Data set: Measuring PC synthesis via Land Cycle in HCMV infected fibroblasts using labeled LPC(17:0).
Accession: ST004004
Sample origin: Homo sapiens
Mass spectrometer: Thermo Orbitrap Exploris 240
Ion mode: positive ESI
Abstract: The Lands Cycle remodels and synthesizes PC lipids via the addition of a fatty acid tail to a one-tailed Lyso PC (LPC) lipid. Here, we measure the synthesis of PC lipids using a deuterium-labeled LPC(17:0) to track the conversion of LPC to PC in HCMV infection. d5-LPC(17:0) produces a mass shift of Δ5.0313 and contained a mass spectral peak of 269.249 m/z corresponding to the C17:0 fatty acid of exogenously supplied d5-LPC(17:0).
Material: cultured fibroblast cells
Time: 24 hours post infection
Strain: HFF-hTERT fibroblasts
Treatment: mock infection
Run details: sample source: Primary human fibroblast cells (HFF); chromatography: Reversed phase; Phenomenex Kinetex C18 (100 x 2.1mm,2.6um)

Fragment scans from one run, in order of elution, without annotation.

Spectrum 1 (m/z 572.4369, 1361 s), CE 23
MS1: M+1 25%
**minor, 10-30%** 419.9415, 437.8189, 456.3678
**dominant, 70-100%** 202.0777

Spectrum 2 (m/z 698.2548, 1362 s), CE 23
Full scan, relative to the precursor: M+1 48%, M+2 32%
**minor, 10-30%** 221.0842, 239.0945, 295.1035, 369.1216, 441.0403, 456.9718
**major, 30-70%** 228.9656
**dominant, 70-100%** 202.0780

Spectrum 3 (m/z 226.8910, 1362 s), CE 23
**minor, 10-30%** 55.0431, 176.0297, 226.8912
**dominant, 70-100%** 202.0778

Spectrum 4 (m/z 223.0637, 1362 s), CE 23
**minor, 10-30%** 55.0418, 179.9256, 198.1819
**dominant, 70-100%** 202.0778, 223.0639

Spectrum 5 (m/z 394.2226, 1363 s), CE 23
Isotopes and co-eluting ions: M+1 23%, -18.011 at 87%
**minor, 10-30%** 77.9195, 129.9033, 203.0819, 228.9690, 236.1360, 257.0400, 271.2163
**dominant, 70-100%** 202.0775

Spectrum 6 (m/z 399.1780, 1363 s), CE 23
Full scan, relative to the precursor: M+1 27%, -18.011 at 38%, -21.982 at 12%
**trace, 0-10%** 59.9031, 62.0589, 126.8512, 156.8276, 202.0780, 228.9674, 313.1477, 379.8228
**dominant, 70-100%** 399.1776

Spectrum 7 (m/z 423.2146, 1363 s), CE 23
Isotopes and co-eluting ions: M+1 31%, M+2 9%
**trace, 0-10%** 88.9782, 147.1701, 171.1948, 208.9746, 228.9678, 261.0616, 266.9141, 363.7897
**major, 30-70%** 202.0777
**dominant, 70-100%** 423.2139

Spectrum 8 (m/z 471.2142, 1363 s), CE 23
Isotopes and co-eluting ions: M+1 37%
**minor, 10-30%** 93.0345, 93.8812, 224.7894, 263.0938
**dominant, 70-100%** 202.0774, 471.2130

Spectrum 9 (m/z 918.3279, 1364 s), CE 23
**major, 30-70%** 290.1971, 381.8983, 391.6678, 831.0145, 895.9927
**dominant, 70-100%** 202.0894, 228.9648, 417.7512

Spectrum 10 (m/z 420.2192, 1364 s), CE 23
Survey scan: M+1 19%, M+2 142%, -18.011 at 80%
**major, 30-70%** 101.0851, 185.9950, 213.0473, 247.0784, 259.8622
**dominant, 70-100%** 195.8264, 228.9693, 377.7932

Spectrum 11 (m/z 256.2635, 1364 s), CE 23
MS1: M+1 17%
**trace, 0-10%** 256.1845
**dominant, 70-100%** 256.2632

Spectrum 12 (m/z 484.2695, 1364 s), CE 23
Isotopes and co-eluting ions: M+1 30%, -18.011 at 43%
**major, 30-70%** 52.9185, 61.0829, 63.0558, 69.8936, 210.7569, 228.9585, 395.9280
**dominant, 70-100%** 228.9711

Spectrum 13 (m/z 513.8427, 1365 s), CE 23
**minor, 10-30%** 69.0440, 77.9913, 77.9942, 91.1045, 401.6974
**major, 30-70%** 202.0894
**dominant, 70-100%** 228.9665

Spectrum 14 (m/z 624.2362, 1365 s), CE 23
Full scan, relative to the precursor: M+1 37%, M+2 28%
**dominant, 70-100%** 138.8673, 196.4221, 228.4267, 229.4323, 534.8403

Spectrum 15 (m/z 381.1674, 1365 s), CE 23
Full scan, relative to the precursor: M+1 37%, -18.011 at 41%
**trace, 0-10%** 108.0354, 190.9610, 217.8411, 253.0477, 292.9052
**dominant, 70-100%** 381.1671

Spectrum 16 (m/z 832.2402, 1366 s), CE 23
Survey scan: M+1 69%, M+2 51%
**trace, 0-10%** 239.9647, 459.8897
**minor, 10-30%** 149.0450, 221.0847, 239.0948, 281.0521, 299.0615, 359.0299, 415.0373, 429.0879
**dominant, 70-100%** 355.0692

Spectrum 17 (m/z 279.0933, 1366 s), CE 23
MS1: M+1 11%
**trace, 0-10%** 78.9783, 118.9081, 163.9920, 187.9050, 228.9642
**dominant, 70-100%** 279.0930

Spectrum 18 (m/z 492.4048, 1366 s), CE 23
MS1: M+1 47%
**dominant, 70-100%** 111.0884, 164.9206, 220.0032, 328.0532, 482.8890

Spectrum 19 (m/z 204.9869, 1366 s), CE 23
**minor, 10-30%** 79.9940, 95.0599, 170.0148, 181.8622
**major, 30-70%** 202.0894
**dominant, 70-100%** 204.9868

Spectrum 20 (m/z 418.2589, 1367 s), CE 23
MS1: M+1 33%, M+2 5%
**dominant, 70-100%** 51.5762, 55.8945, 63.3777, 65.2973, 65.6304, 79.5925, 87.1890, 87.3830, 94.3845, 157.7948, 324.2509, 364.9550

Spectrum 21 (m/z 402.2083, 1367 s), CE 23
**major, 30-70%** 55.0628, 81.9873, 92.9091, 385.3127
**dominant, 70-100%** 202.0894, 228.9665

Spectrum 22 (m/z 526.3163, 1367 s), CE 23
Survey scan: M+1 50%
**major, 30-70%** 64.0295, 131.8849, 147.8712
**dominant, 70-100%** 164.9202, 255.9057, 428.0639

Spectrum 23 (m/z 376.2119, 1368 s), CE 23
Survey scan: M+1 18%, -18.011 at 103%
**major, 30-70%** 117.9080, 307.6877, 326.7604, 327.2151, 373.6808
**dominant, 70-100%** 202.0892, 228.9674

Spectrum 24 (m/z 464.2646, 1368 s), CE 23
**major, 30-70%** 51.0709, 138.9450, 221.0008, 239.0535, 392.7551, 425.8255
**dominant, 70-100%** 202.0893, 228.9657

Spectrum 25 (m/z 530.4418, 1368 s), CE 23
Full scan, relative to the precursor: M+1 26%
**major, 30-70%** 66.9324, 84.9727, 128.9437, 164.9204, 377.2996
**dominant, 70-100%** 202.0894, 228.9669

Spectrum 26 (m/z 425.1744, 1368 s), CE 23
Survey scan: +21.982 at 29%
**minor, 10-30%** 85.9187, 102.9865, 165.9436, 172.1254
**dominant, 70-100%** 425.1750

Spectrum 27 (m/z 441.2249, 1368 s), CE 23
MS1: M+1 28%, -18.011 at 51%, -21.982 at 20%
**trace, 0-10%** 62.9723, 69.0284, 228.9587, 228.9733, 334.8220, 346.9058
**dominant, 70-100%** 441.2244

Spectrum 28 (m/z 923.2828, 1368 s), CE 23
**trace, 0-10%** 169.2002, 191.1727, 228.9688, 464.2642, 514.4450, 729.6218, 872.9440
**minor, 10-30%** 202.0892
**dominant, 70-100%** 923.2815

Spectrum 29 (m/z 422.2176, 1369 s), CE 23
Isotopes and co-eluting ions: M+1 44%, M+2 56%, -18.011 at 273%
**dominant, 70-100%** 88.8756, 286.0012, 317.8005, 320.9983, 332.2949, 344.1029

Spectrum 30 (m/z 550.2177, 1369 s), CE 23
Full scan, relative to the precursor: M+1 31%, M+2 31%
**major, 30-70%** 78.7085, 81.6670, 85.5465, 118.4214, 137.6652, 202.4663, 507.8687
**dominant, 70-100%** 228.9643

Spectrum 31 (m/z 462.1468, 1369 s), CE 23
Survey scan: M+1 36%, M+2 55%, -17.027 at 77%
**dominant, 70-100%** 77.9264, 102.0571, 228.9680, 290.3453, 320.1142, 357.1475, 450.4975

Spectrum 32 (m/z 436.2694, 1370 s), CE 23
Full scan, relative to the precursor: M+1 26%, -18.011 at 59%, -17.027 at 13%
**major, 30-70%** 50.7275, 52.0830, 68.3526, 68.5044, 95.5860, 134.0349, 185.6037, 235.4697, 284.6122
**dominant, 70-100%** 180.3028, 228.9625, 257.5968

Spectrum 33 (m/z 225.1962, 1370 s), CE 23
**minor, 10-30%** 54.9004, 83.0583, 140.0125
**dominant, 70-100%** 225.1965

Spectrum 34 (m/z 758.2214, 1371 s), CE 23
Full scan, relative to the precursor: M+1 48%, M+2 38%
**trace, 0-10%** 149.0449, 167.0557, 225.0436, 295.1038, 341.0192
**minor, 10-30%** 221.0846, 239.0950, 281.0511, 359.0290
**major, 30-70%** 355.0702, 415.0363, 429.0892, 503.1068
**dominant, 70-100%** 299.0616

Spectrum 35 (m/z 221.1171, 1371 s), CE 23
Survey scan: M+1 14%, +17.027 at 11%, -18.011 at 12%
**trace, 0-10%** 51.2424, 66.1822, 75.3525, 81.6967, 82.8715, 197.6204
**minor, 10-30%** 90.9768
**dominant, 70-100%** 221.1172

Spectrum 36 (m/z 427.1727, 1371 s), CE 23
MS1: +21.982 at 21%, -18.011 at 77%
**minor, 10-30%** 64.0301, 103.9802, 148.9872, 149.8078, 228.9625, 363.7183, 407.1700
**dominant, 70-100%** 427.1721

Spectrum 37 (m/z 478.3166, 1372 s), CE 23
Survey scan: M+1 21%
**dominant, 70-100%** 51.4221, 72.4083, 76.6168, 86.5243, 104.0000, 113.0208, 144.6656, 182.4657, 239.4663, 404.2433

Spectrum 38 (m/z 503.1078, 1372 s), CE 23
**major, 30-70%** 149.0449, 168.1211, 202.0893, 262.2626, 281.0510, 349.0598
**dominant, 70-100%** 299.0622, 415.0362

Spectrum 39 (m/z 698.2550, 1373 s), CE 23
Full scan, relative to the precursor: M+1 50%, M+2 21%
**major, 30-70%** 164.9207, 171.9017, 178.9396, 228.9631, 360.7556
**dominant, 70-100%** 88.9782, 202.0893, 221.0842, 239.0952, 295.1034

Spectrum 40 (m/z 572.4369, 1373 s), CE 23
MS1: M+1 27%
**dominant, 70-100%** 121.5710, 125.2334, 126.0742, 131.6839, 176.2541, 204.2364, 210.4280

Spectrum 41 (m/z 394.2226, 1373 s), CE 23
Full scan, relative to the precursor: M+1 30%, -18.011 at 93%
**major, 30-70%** 52.0229, 54.0324, 103.9985, 117.0959, 159.9425, 166.9899, 213.7664, 309.9267, 320.6628, 362.1875
**dominant, 70-100%** 202.0894

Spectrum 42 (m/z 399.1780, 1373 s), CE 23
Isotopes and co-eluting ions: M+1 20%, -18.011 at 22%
**trace, 0-10%** 228.9706, 345.3779, 378.2303
**dominant, 70-100%** 399.1776

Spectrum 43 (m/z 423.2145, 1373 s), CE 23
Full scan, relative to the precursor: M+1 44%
**trace, 0-10%** 54.8007, 62.9753, 63.7471, 65.7966, 81.1596, 111.7038, 248.5507
**dominant, 70-100%** 423.2139

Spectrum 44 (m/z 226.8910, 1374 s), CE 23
**major, 30-70%** 61.9394, 157.9491, 226.8915
**dominant, 70-100%** 202.0893

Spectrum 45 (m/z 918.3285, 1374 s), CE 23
**minor, 10-30%** 325.0616, 325.1143, 615.1208, 725.8931, 768.9787, 781.4561
**dominant, 70-100%** 203.0850

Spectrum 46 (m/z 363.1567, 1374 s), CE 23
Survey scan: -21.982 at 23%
**minor, 10-30%** 71.9274, 155.8273, 213.9194, 228.9679, 294.8796, 305.6825
**dominant, 70-100%** 363.1567

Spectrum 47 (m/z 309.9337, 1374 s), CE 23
**major, 30-70%** 100.9213, 101.8861, 148.9569, 203.0715, 247.2465, 285.9287
**dominant, 70-100%** 202.0892

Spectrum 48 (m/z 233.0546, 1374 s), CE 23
**minor, 10-30%** 66.0187, 73.9672, 80.9958, 164.9208, 228.9716
**dominant, 70-100%** 233.0544

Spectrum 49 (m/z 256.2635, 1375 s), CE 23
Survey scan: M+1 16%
**trace, 0-10%** 228.9646
**dominant, 70-100%** 256.2633

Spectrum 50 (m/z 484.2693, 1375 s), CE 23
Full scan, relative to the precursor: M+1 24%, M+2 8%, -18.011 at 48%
**major, 30-70%** 78.9696, 91.9213, 129.1082, 203.0699, 228.9613, 245.0117, 268.1723, 289.0769
**dominant, 70-100%** 202.0660, 484.2744

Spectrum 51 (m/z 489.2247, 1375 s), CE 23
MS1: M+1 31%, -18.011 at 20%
**trace, 0-10%** 228.9674, 357.3442, 400.9841
**minor, 10-30%** 202.0659
**dominant, 70-100%** 489.2253

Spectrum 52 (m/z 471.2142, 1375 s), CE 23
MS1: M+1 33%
**minor, 10-30%** 103.1308, 194.9137, 211.9722, 217.9774, 228.9636, 267.7221
**dominant, 70-100%** 471.2139

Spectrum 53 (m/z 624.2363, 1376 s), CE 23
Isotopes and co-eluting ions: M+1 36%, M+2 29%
**major, 30-70%** 150.1502, 197.2341, 202.0255, 202.9528, 267.7132, 270.9024, 315.9065, 370.3500, 422.8385, 515.5475, 522.7971
**dominant, 70-100%** 202.0659, 228.9703

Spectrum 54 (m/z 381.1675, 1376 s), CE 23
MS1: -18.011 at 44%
**trace, 0-10%** 57.9661, 62.0511, 228.9652, 302.0764, 351.1222, 370.6836
**dominant, 70-100%** 381.1671

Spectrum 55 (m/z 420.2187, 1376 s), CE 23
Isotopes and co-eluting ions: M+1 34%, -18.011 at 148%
**major, 30-70%** 68.0613, 74.0092, 74.9782, 212.9495, 228.9614, 353.0933
**dominant, 70-100%** 202.0893

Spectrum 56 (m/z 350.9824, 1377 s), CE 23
**minor, 10-30%** 87.1013, 90.9769, 114.0048, 143.8681, 167.9473, 190.9087, 203.0822, 228.9615
**dominant, 70-100%** 202.0777

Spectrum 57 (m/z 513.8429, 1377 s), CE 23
**minor, 10-30%** 69.0480, 88.9783, 94.8915, 176.1546, 203.0814, 227.2230, 228.9700, 234.8497, 307.3066, 340.0953, 450.4269
**dominant, 70-100%** 202.0778

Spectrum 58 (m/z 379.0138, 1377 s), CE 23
**minor, 10-30%** 51.9179, 296.6791, 354.2708
**major, 30-70%** 228.9638
**dominant, 70-100%** 202.0783

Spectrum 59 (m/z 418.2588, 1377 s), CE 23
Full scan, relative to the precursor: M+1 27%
**minor, 10-30%** 64.2991, 71.5496, 90.8151, 110.1524, 116.3034, 123.6525, 193.4092, 271.1279
**dominant, 70-100%** 202.0778

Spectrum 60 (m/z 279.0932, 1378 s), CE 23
**trace, 0-10%** 69.0913, 108.0764
**major, 30-70%** 202.0777
**dominant, 70-100%** 279.0932

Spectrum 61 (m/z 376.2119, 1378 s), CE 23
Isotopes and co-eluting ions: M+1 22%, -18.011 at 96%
**minor, 10-30%** 228.9673, 334.0511, 339.1417, 376.2116
**dominant, 70-100%** 202.0781

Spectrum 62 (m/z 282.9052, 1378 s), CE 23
**minor, 10-30%** 53.9919, 54.0305, 204.1403, 257.2888
**dominant, 70-100%** 202.0779

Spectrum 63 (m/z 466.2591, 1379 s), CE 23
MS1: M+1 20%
**minor, 10-30%** 66.9072, 88.0558, 228.9688, 253.2529, 277.2751
**dominant, 70-100%** 202.0778

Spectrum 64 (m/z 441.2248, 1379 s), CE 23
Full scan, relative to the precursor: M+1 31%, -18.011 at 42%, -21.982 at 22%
**trace, 0-10%** 52.0718, 88.8702, 97.1012, 167.0856, 228.9602, 348.3244
**dominant, 70-100%** 441.2245

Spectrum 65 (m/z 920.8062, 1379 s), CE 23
**major, 30-70%** 162.8412, 275.0705, 347.6814, 350.0691, 743.1849
**dominant, 70-100%** 202.0892

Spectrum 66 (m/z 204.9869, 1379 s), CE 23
**minor, 10-30%** 88.9785, 135.0487
**dominant, 70-100%** 204.9871

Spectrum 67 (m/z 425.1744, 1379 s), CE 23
**minor, 10-30%** 137.0903, 181.8488, 182.0801, 350.3535, 392.7849
**dominant, 70-100%** 425.1736

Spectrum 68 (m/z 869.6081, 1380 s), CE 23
**minor, 10-30%** 164.9211, 734.7501
**major, 30-70%** 202.0891, 869.6119
**dominant, 70-100%** 708.5416

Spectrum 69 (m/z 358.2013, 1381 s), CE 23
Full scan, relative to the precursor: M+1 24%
**major, 30-70%** 280.7100, 287.0548
**dominant, 70-100%** 202.0894, 228.9643

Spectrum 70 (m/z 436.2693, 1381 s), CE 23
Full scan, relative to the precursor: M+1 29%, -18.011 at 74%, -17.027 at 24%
**major, 30-70%** 52.1058, 81.8480, 273.5477
**dominant, 70-100%** 228.9630

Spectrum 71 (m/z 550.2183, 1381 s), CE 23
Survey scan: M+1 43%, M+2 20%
**minor, 10-30%** 136.8365, 149.8552
**major, 30-70%** 173.8717
**dominant, 70-100%** 228.9709

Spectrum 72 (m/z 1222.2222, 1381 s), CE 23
**major, 30-70%** 164.0898, 174.8743, 326.8984, 349.9380, 743.1970
**dominant, 70-100%** 202.0892

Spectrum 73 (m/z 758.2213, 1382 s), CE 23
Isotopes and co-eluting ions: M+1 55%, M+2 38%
**trace, 0-10%** 225.0433, 341.0180, 758.2157
**minor, 10-30%** 149.0449, 167.0555, 221.0848, 239.0954
**major, 30-70%** 281.0505, 355.0700, 359.0276, 415.0366, 429.0889, 503.1071
**dominant, 70-100%** 299.0616

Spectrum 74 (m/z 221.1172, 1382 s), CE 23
**trace, 0-10%** 128.8351, 195.9316
**minor, 10-30%** 90.9768
**dominant, 70-100%** 221.1172

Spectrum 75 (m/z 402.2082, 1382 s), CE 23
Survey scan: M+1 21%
**major, 30-70%** 140.0396, 180.0674, 203.0714, 228.9686, 258.2191, 349.1552
**dominant, 70-100%** 202.0893

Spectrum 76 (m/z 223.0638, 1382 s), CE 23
**minor, 10-30%** 72.0984, 84.9071, 84.9924, 103.1349
**dominant, 70-100%** 223.0634

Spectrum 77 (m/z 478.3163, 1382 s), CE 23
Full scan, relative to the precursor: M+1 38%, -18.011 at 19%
**dominant, 70-100%** 63.9233, 79.9565, 110.0725, 202.9414, 228.9724, 331.8663, 413.9467

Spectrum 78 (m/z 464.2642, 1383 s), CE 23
**dominant, 70-100%** 65.9614, 272.0070, 294.8217, 403.2658

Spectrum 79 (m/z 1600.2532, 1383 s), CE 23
**major, 30-70%** 168.9830, 187.4251, 187.7274, 257.2348, 466.3337, 949.5567, 953.6262, 1325.1664, 1420.3673
**dominant, 70-100%** 202.0892

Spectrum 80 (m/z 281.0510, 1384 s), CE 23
**major, 30-70%** 53.9397, 68.0035, 111.0045
**dominant, 70-100%** 281.0524

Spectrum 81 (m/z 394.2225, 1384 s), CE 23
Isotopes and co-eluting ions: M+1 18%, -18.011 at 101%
**dominant, 70-100%** 51.4376, 55.1929, 57.0632, 61.1857, 72.5593, 103.5037, 121.8116, 134.7530, 135.4784, 196.7475, 228.9596, 389.0768

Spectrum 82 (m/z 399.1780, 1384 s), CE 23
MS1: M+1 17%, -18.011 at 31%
**trace, 0-10%** 92.9690, 196.0638, 220.9900, 228.9610, 277.8633, 349.1660
**dominant, 70-100%** 399.1774

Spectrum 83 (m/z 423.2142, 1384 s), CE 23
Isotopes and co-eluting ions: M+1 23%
**trace, 0-10%** 75.9367, 137.8771, 256.9861, 272.7247, 340.0061
**minor, 10-30%** 202.0893, 228.9643
**dominant, 70-100%** 423.2137

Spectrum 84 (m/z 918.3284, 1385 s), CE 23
**major, 30-70%** 164.0420, 231.2098, 339.3172, 386.0741, 454.7519, 586.9774, 812.7939
**dominant, 70-100%** 202.0659

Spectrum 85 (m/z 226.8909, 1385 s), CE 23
**major, 30-70%** 152.0853, 163.8340
**dominant, 70-100%** 226.8911

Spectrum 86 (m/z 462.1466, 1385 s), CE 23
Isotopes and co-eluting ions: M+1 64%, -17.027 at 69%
**dominant, 70-100%** 50.7585, 56.4629, 56.8999, 83.7799, 152.9083, 231.5437, 236.5271, 240.6794, 360.7269

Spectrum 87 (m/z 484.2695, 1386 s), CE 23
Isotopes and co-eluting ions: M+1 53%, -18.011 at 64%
**minor, 10-30%** 117.9812, 145.9577, 423.6938, 449.0128
**major, 30-70%** 228.9651, 438.9925
**dominant, 70-100%** 484.2740

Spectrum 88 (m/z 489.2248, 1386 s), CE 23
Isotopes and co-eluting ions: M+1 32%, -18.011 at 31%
**trace, 0-10%** 56.0345, 87.8921, 111.0319, 117.1411, 203.0712, 282.2242, 296.7452, 336.3782, 411.3888, 411.9350
**minor, 10-30%** 202.0893
**dominant, 70-100%** 489.2254

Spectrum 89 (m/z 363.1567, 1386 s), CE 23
**minor, 10-30%** 89.1097, 113.8633, 124.8395, 173.1195, 228.9617
**major, 30-70%** 233.0542
**dominant, 70-100%** 363.1559

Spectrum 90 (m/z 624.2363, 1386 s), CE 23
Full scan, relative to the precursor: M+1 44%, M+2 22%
**major, 30-70%** 67.8869, 83.9499, 125.0980, 342.6885
**dominant, 70-100%** 202.0659, 228.9646

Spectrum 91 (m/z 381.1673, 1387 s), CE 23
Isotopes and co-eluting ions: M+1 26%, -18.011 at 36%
**trace, 0-10%** 97.1345, 109.9028, 170.9730, 268.2616, 271.2462
**dominant, 70-100%** 381.1672
